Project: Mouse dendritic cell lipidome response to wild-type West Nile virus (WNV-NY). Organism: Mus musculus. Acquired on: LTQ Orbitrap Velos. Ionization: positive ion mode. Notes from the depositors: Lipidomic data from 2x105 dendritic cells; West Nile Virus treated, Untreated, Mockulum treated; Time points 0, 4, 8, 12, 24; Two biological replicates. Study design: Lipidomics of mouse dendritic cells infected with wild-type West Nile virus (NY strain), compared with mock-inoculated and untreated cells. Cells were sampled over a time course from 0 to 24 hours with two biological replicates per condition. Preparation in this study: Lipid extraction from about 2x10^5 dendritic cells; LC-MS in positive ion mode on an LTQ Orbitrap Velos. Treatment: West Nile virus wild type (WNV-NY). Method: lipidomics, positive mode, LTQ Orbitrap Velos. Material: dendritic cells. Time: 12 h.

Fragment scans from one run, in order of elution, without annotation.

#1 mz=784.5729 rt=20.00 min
> 30 %: 766.5327, 298.3192 | 5–30 %: 767.4775, 765.4641, 728.5886, 487.3887, 297.6872, 280.3234, 263.2362 | ≤ 5 %: 184.0457

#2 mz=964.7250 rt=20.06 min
> 30 %: 947.7015 | 5–30 %: 946.7853, 639.4014, 581.3664, 523.3838, 465.2830, 407.2609, 349.2383, 291.1885, 233.0672

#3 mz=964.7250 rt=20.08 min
> 30 %: 947.6995 | 5–30 %: 946.5454, 581.5181, 523.5377, 465.3634, 407.2723, 349.2839, 291.2024, 233.1891 | ≤ 5 %: 599.5029

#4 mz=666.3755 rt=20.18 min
> 30 %: 621.3165, 509.1902 | 5–30 %: 565.2540, 453.1271, 433.1585, 335.1804, 279.1172, 271.2086 | ≤ 5 %: 223.0540

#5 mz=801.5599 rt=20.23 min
> 30 %: 784.5262, 219.1093 | 5–30 %: 783.1285, 743.2314, 728.2963, 504.1422, 203.0545 | ≤ 5 %: 560.2498

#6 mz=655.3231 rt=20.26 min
> 30 %: 655.3226, 599.2598, 543.1970, 369.1866 | 5–30 %: 487.1335, 313.1231, 283.1123, 181.0278

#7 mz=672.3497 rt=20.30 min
> 30 %: 655.4045, 654.3317, 637.0386, 627.3242, 625.5659, 615.4220, 577.0167 | 5–30 %: 626.4703, 614.2723, 607.2626

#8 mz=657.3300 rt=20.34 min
> 30 %: 601.2346, 600.3675 | 5–30 %: 599.5354, 545.2463, 544.2541

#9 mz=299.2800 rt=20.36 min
> 30 %: 281.2361 | 5–30 %: 282.1835, 280.2418, 264.2168, 246.1955

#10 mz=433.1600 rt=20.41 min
> 30 %: 377.0965, 321.0088 | 5–30 %: 415.2955, 376.2129, 335.1808, 279.0625, 244.9555, 223.0298, 215.1037 | ≤ 5 %: 416.2549

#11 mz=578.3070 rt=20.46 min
> 30 %: 569.8842, 561.2704, 560.2372 | 5–30 %: 546.2739, 533.4121, 522.3167, 520.4828, 511.2771, 435.1954, 371.1714

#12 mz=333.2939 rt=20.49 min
> 30 %: 333.2982, 315.2156 | 5–30 %: 317.2767, 316.3376, 305.2733, 277.1035 | ≤ 5 %: 297.2895, 273.2141, 193.0959, 119.1091

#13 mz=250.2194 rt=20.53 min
> 30 %: 232.2268, 215.2173, 208.1546, 204.1797, 138.1521 | 5–30 %: 222.1143, 194.2431, 161.2085, 133.1755, 124.0970

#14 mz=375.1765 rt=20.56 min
> 30 %: 375.1761, 319.1129, 263.0498

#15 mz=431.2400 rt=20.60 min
> 30 %: 375.1761, 319.1127 | 5–30 %: 375.1194, 263.0502, 243.0208, 98.9853 | ≤ 5 %: 279.1164, 271.2088

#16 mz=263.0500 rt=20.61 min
> 30 %: 245.1816 | 5–30 %: 245.8179, 165.2131, 163.0853, 149.0943, 135.0802, 123.0841, 109.0729, 95.1281 | ≤ 5 %: 161.0310

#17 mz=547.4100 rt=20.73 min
> 30 %: 292.2385, 165.0928, 133.0874 | 5–30 %: 291.2353, 248.2118, 247.2084, 177.1140, 166.0962, 134.0907, 121.0661

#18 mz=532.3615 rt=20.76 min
> 30 %: 487.3020, 431.2391, 375.1761 | 5–30 %: 532.3609 | ≤ 5 %: 319.1124

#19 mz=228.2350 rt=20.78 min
> 30 %: 211.1391, 210.0842, 193.1888 | 5–30 %: 196.2514, 181.9590, 174.1464, 165.1565, 164.0404, 133.1050, 116.1297

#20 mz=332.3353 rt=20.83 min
> 30 %: 315.2824, 212.2068, 119.0794 | 5–30 %: 316.3392, 314.3330, 297.2837, 291.1395, 290.2919, 214.2594 | ≤ 5 %: 296.3436

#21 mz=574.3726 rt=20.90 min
> 30 %: 431.2392, 375.1758 | 5–30 %: 556.2757, 528.2473, 487.3017, 472.7780, 463.2273, 346.1765, 246.1667, 133.0869

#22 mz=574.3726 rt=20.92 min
> 30 %: 556.3729, 529.4473, 487.2592, 346.1995 | 5–30 %: 557.3241, 539.5034, 518.2651, 516.3280, 431.3049, 403.2812

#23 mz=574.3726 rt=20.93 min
> 30 %: 556.2579, 529.2772, 487.2357, 346.1284 | 5–30 %: 557.3635, 539.3989, 516.2902, 511.2872, 431.3391, 345.1022

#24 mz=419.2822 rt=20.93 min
> 30 %: 419.2814 | ≤ 5 %: 232.2297

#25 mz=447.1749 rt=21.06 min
> 30 %: 391.0964, 335.0963 | 5–30 %: 279.0821, 271.1851, 258.9978, 241.0552, 223.0047, 215.1026 | ≤ 5 %: 177.0186, 159.0123

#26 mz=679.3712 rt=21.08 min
> 30 %: 662.4566, 661.4418, 451.2240 | 5–30 %: 637.3315, 635.4614, 633.4935, 632.5834, 623.3907, 621.3775, 382.2581

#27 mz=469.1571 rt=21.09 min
> 30 %: 451.2996, 413.0899, 375.1429 | 5–30 %: 452.4156, 450.2682, 437.1080, 427.1535, 423.3514, 409.2215, 397.2809

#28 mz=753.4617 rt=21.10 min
> 30 %: 753.4617, 561.2713, 543.2607 | 5–30 %: 697.3983, 525.2496 | ≤ 5 %: 579.2827, 505.2084, 487.1974

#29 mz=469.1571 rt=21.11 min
> 30 %: 451.3061, 413.1474, 375.1670 | 5–30 %: 452.3195, 450.4911, 437.3865, 433.1698, 427.1994, 423.4193, 241.1333

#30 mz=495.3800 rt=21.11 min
> 30 %: 285.1767, 267.1662 | 5–30 %: 303.1877

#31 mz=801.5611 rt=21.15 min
> 30 %: 784.4882, 219.0787 | 5–30 %: 783.4847, 728.3185, 573.2546, 203.0692 | ≤ 5 %: 743.4530, 560.0464, 525.3546

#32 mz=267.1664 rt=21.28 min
> 30 %: 249.1826 | 5–30 %: 250.1323, 235.0813, 231.2940, 225.1296, 221.1443, 211.0685, 155.1239, 151.1506, 123.1556

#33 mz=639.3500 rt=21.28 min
> 30 %: 583.2542, 527.1911, 489.1457, 410.2980, 394.0944, 392.2866 | 5–30 %: 582.2540, 526.1885, 395.0956, 338.0303

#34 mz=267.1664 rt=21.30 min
> 30 %: 249.1923 | 5–30 %: 235.1696, 231.1843, 221.1654, 211.1466, 197.2122, 183.1206, 165.2090, 155.1624, 151.1121

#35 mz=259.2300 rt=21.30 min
> 30 %: 241.1979, 229.0050, 215.1817, 177.0327, 175.1499, 165.0330, 161.1343, 147.0219, 117.0113, 113.0011

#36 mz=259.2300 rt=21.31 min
> 30 %: 241.1751 | 5–30 %: 231.2214, 229.0663, 217.1847, 185.2165, 175.0884, 173.1268, 161.1163, 147.0140 | ≤ 5 %: 131.1695

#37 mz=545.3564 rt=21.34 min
> 30 %: 527.3721, 513.2505, 489.2644, 487.2744, 318.2927, 317.1488, 316.2387, 220.1417, 219.1765 | 5–30 %: 377.2299

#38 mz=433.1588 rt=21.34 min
> 30 %: 433.1587 | 5–30 %: 377.0956, 321.0321, 245.0001, 147.1184 | ≤ 5 %: 279.1174, 223.0544, 215.1452, 189.1656, 98.9854

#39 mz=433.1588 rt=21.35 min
> 30 %: 377.0937, 320.9796, 279.0733 | 5–30 %: 433.1563, 415.3068, 335.1129, 244.9695, 222.9744, 215.1522 | ≤ 5 %: 271.1742

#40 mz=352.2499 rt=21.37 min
> 30 %: 335.2980, 334.2372, 240.1495, 239.1465, 238.1441, 222.1490, 220.1331, 95.0867 | 5–30 %: 317.2885, 123.1174

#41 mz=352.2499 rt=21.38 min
> 30 %: 335.2806, 306.2451, 238.1042, 222.1194, 221.1021, 193.1267 | 5–30 %: 350.2766, 334.2030, 194.1451, 192.1571

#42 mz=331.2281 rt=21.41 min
> 30 %: 313.1704, 252.9487 | 5–30 %: 314.2880, 301.2879, 295.2292, 285.2415, 275.1198, 271.1922, 255.0707, 218.9779

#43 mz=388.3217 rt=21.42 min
> 30 %: 388.3217 | 5–30 %: 332.1372, 315.1984, 269.2510, 259.1359 | ≤ 5 %: 371.2952, 371.2280, 370.3186, 370.2917, 328.1981

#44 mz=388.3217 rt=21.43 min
> 30 %: 371.2541, 370.2538, 343.2406 | 5–30 %: 332.1872, 328.1139, 325.3114, 315.1617, 277.1444, 269.3050, 259.2099

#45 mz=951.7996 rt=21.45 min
> 30 %: 933.5530, 877.8140, 724.2821, 723.4119 | 5–30 %: 907.5435, 894.2770, 880.2579, 869.7383, 698.3784, 531.2383

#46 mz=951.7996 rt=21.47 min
> 30 %: 934.5597, 933.5781, 919.4734, 907.5891, 874.5551, 724.3553, 723.3252 | 5–30 %: 945.4933, 752.3916, 535.2413

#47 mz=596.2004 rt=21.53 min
> 30 %: 588.2990, 566.1604, 410.1047, 407.0088, 195.0442, 169.0834, 117.0114, 116.0959, 113.0222, 108.0453

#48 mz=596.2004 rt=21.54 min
> 30 %: 579.1497 | ≤ 5 %: 540.1929, 369.1600

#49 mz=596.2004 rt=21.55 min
> 30 %: 579.1702 | 5–30 %: 578.5418 | ≤ 5 %: 540.1797, 369.1497

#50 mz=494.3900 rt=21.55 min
> 30 %: 494.3933, 285.1765 | 5–30 %: 303.1874, 267.1659

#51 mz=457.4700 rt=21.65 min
> 30 %: 230.1979, 229.1792, 228.1568 | 5–30 %: 439.3487 | ≤ 5 %: 413.3355

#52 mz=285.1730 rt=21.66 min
> 30 %: 237.0998, 221.1048, 219.0891, 171.0159, 153.0051, 137.0099 | 5–30 %: 285.1728, 203.0939, 155.0207, 121.0148

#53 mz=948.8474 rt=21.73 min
> 30 %: 931.5695 | 5–30 %: 930.4982, 807.3259, 721.4095, 720.2988, 512.1385, 465.3701, 407.2613, 349.3012, 275.1768

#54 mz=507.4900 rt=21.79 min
> 30 %: 449.3092 | 5–30 %: 338.3202, 279.7044, 166.0900, 123.0253 | ≤ 5 %: 280.2048, 271.0500

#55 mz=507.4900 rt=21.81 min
> 30 %: 449.3004 | 5–30 %: 490.3509, 489.3841, 280.2189

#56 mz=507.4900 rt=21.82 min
> 30 %: 449.2846 | 5–30 %: 490.3225, 489.4375, 280.2366 | ≤ 5 %: 393.9779, 393.2418

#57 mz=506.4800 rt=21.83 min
> 30 %: 489.3105, 433.2440, 432.2400, 377.1817, 376.1795, 338.3204, 123.0254 | 5–30 %: 506.4864, 461.2003, 117.0553

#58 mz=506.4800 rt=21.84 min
> 30 %: 489.2657 | 5–30 %: 488.3581, 461.2680, 393.3127, 279.2510, 278.2665 | ≤ 5 %: 490.2158, 338.3914

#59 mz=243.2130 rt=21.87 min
> 30 %: 215.1145, 201.1264, 187.1086, 173.0817, 161.0893, 159.0635, 147.0532, 145.0454 | 5–30 %: 131.0214, 121.0510

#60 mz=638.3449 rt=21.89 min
> 30 %: 582.2518 | 5–30 %: 581.2477, 526.1885, 525.1858, 394.0935, 393.0900 | ≤ 5 %: 117.0923

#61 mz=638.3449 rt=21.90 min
> 30 %: 582.2870 | 5–30 %: 621.2265, 583.3113, 581.3318

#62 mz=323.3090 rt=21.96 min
> 30 %: 305.2134, 269.2023 | 5–30 %: 306.2972, 287.2428, 282.1747, 281.2520, 278.1945, 251.2497, 249.1703 | ≤ 5 %: 225.1461

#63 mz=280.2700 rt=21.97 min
> 30 %: 263.1813, 245.1822 | 5–30 %: 262.1744, 244.1573 | ≤ 5 %: 184.1612, 179.1129

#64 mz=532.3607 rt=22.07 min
> 30 %: 487.3024, 431.2393, 375.1761 | 5–30 %: 532.3611 | ≤ 5 %: 319.1126

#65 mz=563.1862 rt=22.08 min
> 30 %: 563.1865, 507.1234, 377.0953, 279.1172, 271.2085, 223.0542, 215.1452, 211.0023 | 5–30 %: 433.1586, 297.1280

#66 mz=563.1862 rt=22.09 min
> 30 %: 507.1190 | 5–30 %: 353.1700, 335.1707, 279.0795, 271.1907, 241.1702 | ≤ 5 %: 451.0559, 297.1163, 215.0831

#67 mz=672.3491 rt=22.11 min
> 30 %: 655.5765 | 5–30 %: 654.4761, 640.3983, 637.1998, 626.5457, 616.3391, 614.4225, 577.1553, 567.3992, 459.3783

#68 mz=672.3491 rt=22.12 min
> 30 %: 655.5048 | 5–30 %: 654.5629, 637.3062, 636.4605, 627.4477, 626.3578, 625.7284, 616.3307, 577.1004, 173.2026

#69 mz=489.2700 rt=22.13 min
> 30 %: 210.1119 | 5–30 %: 433.2468, 431.2159, 377.1813, 376.1777 | ≤ 5 %: 302.2480

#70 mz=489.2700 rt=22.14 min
> 30 %: 433.2208, 431.1852 | 5–30 %: 472.2978, 471.2668, 432.2742, 377.1904, 376.1754, 210.0834

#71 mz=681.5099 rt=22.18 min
> 30 %: 664.4749, 663.6566, 645.3115, 625.2792, 623.5343, 621.5074, 604.6343, 337.2695, 269.1704, 194.8667

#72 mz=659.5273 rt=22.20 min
> 30 %: 642.4774, 641.4418, 603.3499, 488.4178, 375.2311, 346.2598, 172.1030 | 5–30 %: 602.4103, 487.3563, 173.0662

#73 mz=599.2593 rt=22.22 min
> 30 %: 543.1964, 313.1229 | 5–30 %: 487.1329, 369.1862, 283.1122, 257.0601, 231.0804, 227.0490, 181.0278, 175.0171

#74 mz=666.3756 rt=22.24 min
> 30 %: 621.3160, 509.1900 | 5–30 %: 565.2538, 453.1266, 335.1803, 279.1172, 271.2089 | ≤ 5 %: 433.1588

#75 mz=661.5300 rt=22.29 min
> 30 %: 652.6008, 643.6719, 629.3150, 605.2819, 561.3319, 505.4121, 489.3186, 377.2957, 348.3124, 188.1527

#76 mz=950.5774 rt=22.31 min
> 30 %: 933.3838, 918.4982, 859.5460, 779.5454, 720.3047, 675.4131, 563.8543, 407.4003, 405.4039, 291.1495

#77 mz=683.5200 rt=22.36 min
> 30 %: 666.5889, 665.4651, 655.5038, 648.4442, 627.3860, 612.6287, 429.1223, 355.1616, 341.0540 | 5–30 %: 638.3856

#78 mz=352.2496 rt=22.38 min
> 30 %: 306.2625, 210.1304, 194.1217, 193.0720, 165.0817 | 5–30 %: 350.2382, 335.4125, 334.3593, 166.1656, 164.1565

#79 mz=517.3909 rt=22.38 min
> 30 %: 353.1920, 335.7493, 294.2428, 232.2069, 202.0448, 111.0171, 105.0639, 94.0540

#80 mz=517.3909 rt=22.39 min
> 30 %: 500.4619, 499.3918, 461.2493 | 5–30 %: 459.3221, 433.3554, 431.4056, 353.2630, 346.2025, 327.2881, 172.1594

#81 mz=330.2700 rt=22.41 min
> 30 %: 120.1033, 102.0924 | 5–30 %: 312.2922, 285.2464, 206.9614, 120.0630, 105.0828

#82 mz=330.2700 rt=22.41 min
> 30 %: 312.3729 | 5–30 %: 313.2620, 296.2949, 253.0150, 102.1274 | ≤ 5 %: 285.2996, 255.1102, 203.2046, 155.1450, 154.1471

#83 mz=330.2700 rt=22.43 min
> 30 %: 312.2958 | 5–30 %: 313.2772, 295.7012, 275.2129, 253.0205, 175.0803, 120.0827 | ≤ 5 %: 294.1299, 272.1600, 108.0927

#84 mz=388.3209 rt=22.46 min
> 30 %: 371.2702, 333.1258 | 5–30 %: 372.7735, 370.2101, 344.3371, 332.2830, 319.3217, 274.2975, 269.2071, 201.1504

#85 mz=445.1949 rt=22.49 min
> 30 %: 389.0826, 335.1222, 271.1886 | 5–30 %: 353.2829, 333.0507, 279.0444, 241.1644, 215.0641 | ≤ 5 %: 429.0569, 159.0661

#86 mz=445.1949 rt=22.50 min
> 30 %: 389.1237, 335.1488, 271.1742 | 5–30 %: 428.9338, 353.1764, 333.0344, 279.0591, 241.1799, 215.0547, 159.0612

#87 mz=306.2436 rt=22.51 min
> 30 %: 289.1684, 288.1995 | 5–30 %: 287.2057, 278.2634, 271.1856, 246.1467, 186.1407, 164.1000, 154.1759, 123.1628

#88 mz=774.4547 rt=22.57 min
> 30 %: 758.5450, 757.4878, 756.3567, 742.4294, 739.4763, 718.4653, 674.4604, 621.3883, 445.3100, 390.2876

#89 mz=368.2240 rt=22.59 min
> 30 %: 210.0481, 208.9985, 181.0280 | 5–30 %: 366.2238, 350.3248, 322.3010, 226.0659, 180.0892, 166.0122, 96.9322

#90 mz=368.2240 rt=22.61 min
> 30 %: 210.0547, 181.0338 | 5–30 %: 366.2094, 351.2721, 350.1516, 322.1583, 226.0794, 209.0550, 166.0383, 96.9863

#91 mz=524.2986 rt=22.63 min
> 30 %: 506.5736, 469.1129, 336.3105, 195.0835 | 5–30 %: 515.9252, 507.4453, 505.7154, 479.4528, 319.3685, 184.0593

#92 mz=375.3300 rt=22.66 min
> 30 %: 358.2755, 319.0641, 188.0871, 172.0921, 155.0685, 142.0454, 135.0034, 125.0425 | 5–30 %: 170.0703, 107.0597

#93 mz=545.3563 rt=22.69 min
> 30 %: 528.4714, 527.4486, 500.4791, 489.1580, 486.3776, 473.4110, 318.3435 | 5–30 %: 509.6098, 471.3932, 283.2544

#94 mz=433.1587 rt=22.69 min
> 30 %: 433.1587 | 5–30 %: 377.0956, 321.0321, 245.0001, 147.1184 | ≤ 5 %: 279.1175, 223.0543, 215.1454, 171.1511, 98.9853

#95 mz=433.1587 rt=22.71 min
> 30 %: 377.0888, 320.9892 | 5–30 %: 416.3716, 415.3680, 335.1706, 279.0735, 244.9657, 223.0309, 215.0873 | ≤ 5 %: 375.9820

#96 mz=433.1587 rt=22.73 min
> 30 %: 377.0912, 320.9938 | 5–30 %: 416.3154, 415.2837, 335.1502, 279.0532, 245.0564, 222.9970, 215.1273 | ≤ 5 %: 376.1932

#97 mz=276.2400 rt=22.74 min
> 30 %: 259.1911 | 5–30 %: 258.2655, 241.1640, 231.2404, 175.1132, 161.1143 | ≤ 5 %: 217.1408, 163.1756, 149.1017, 135.0940

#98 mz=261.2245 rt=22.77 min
> 30 %: 243.1651 | 5–30 %: 177.1906, 173.0977, 163.0850, 161.1124, 149.0634, 147.0619, 135.0504, 121.0316 | ≤ 5 %: 187.1089

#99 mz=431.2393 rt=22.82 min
> 30 %: 375.1762, 319.1123, 225.0695, 225.0462, 98.9853 | 5–30 %: 394.3094, 171.1512, 161.0743, 140.9882, 95.0267

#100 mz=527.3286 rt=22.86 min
> 30 %: 510.2239, 454.2444, 398.1566, 191.0675 | ≤ 5 %: 510.8672, 508.7391, 134.9900

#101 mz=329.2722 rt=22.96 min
> 30 %: 311.2094, 281.2102, 268.2760, 252.9460, 250.9283, 229.2388, 211.1544, 101.0061 | 5–30 %: 109.1283, 95.0350

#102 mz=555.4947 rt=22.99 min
> 30 %: 538.4454, 499.2275 | 5–30 %: 539.5674, 537.3252, 521.5138, 520.5134, 500.4588, 497.2437, 278.1856, 261.1944

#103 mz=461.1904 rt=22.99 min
> 30 %: 433.1847 | 5–30 %: 405.1334, 335.1525 | ≤ 5 %: 433.8330, 271.1910

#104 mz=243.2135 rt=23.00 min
> 30 %: 215.0860, 201.2038, 187.0746, 173.1045, 161.0906, 159.1002, 147.1357, 131.0331 | 5–30 %: 145.0306, 121.0603

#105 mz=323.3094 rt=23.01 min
> 30 %: 305.2072, 278.2596 | 5–30 %: 287.3293, 282.0981, 277.3404, 267.1749, 261.1799, 235.2430, 123.0929, 111.1351

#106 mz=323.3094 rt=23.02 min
> 30 %: 306.2245, 305.3098, 287.2238, 278.2355 | 5–30 %: 323.3107, 282.0818, 269.1318, 267.1752, 251.2193, 163.1689

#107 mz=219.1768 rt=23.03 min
> 30 %: 201.1328, 163.0919 | 5–30 %: 203.1922, 191.1404, 149.1977, 140.9784, 135.1613, 121.1329, 109.1443, 107.1272

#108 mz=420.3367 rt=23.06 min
> 30 %: 403.2657, 171.0580 | 5–30 %: 402.3510, 266.2062

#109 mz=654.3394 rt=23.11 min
> 30 %: 636.2979, 580.2362, 524.1728 | 5–30 %: 581.2556, 579.2354, 523.1698, 447.1358, 392.0790, 391.0724, 369.1902

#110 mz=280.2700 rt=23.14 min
> 30 %: 263.2176, 245.2131 | 5–30 %: 262.2632, 244.2354 | ≤ 5 %: 184.1466, 165.1489

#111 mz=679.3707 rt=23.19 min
> 30 %: 662.4391, 661.4043, 623.3981 | 5–30 %: 632.7552, 621.6884, 616.5964, 567.3836, 491.5649, 367.2278, 290.1548

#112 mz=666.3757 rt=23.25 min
> 30 %: 621.3164, 509.1903 | 5–30 %: 565.2536, 453.1274, 335.1804, 279.1172, 271.2083 | ≤ 5 %: 433.1583, 223.0542, 215.1452

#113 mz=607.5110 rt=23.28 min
> 30 %: 598.8433, 590.4319, 589.4683, 551.3359, 336.1967 | 5–30 %: 565.3096, 494.3208, 283.2411, 279.2012, 272.3112

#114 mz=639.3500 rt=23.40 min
> 30 %: 583.2540 | 5–30 %: 582.2507, 527.1907, 526.1883, 394.0945 | ≤ 5 %: 433.1571, 395.0928, 331.1333

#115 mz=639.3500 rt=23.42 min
> 30 %: 583.2628 | 5–30 %: 623.1286, 622.1756, 582.2709 | ≤ 5 %: 620.8147, 584.3191, 581.3479, 433.2345

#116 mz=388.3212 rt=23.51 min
> 30 %: 371.2632 | 5–30 %: 372.2692, 370.3753, 367.8658, 360.3086, 343.2629, 342.1817, 332.2146, 328.2796, 325.3468

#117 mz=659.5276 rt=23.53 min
> 30 %: 283.2651, 133.0871, 117.0920 | 5–30 %: 538.8990, 478.8469, 447.4724, 244.1646, 188.0773, 177.1132, 109.1010

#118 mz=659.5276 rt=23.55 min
> 30 %: 642.4752, 641.3541, 188.0390, 172.0959, 155.0518 | 5–30 %: 650.8636, 635.1608, 613.5231, 601.6174, 283.2488
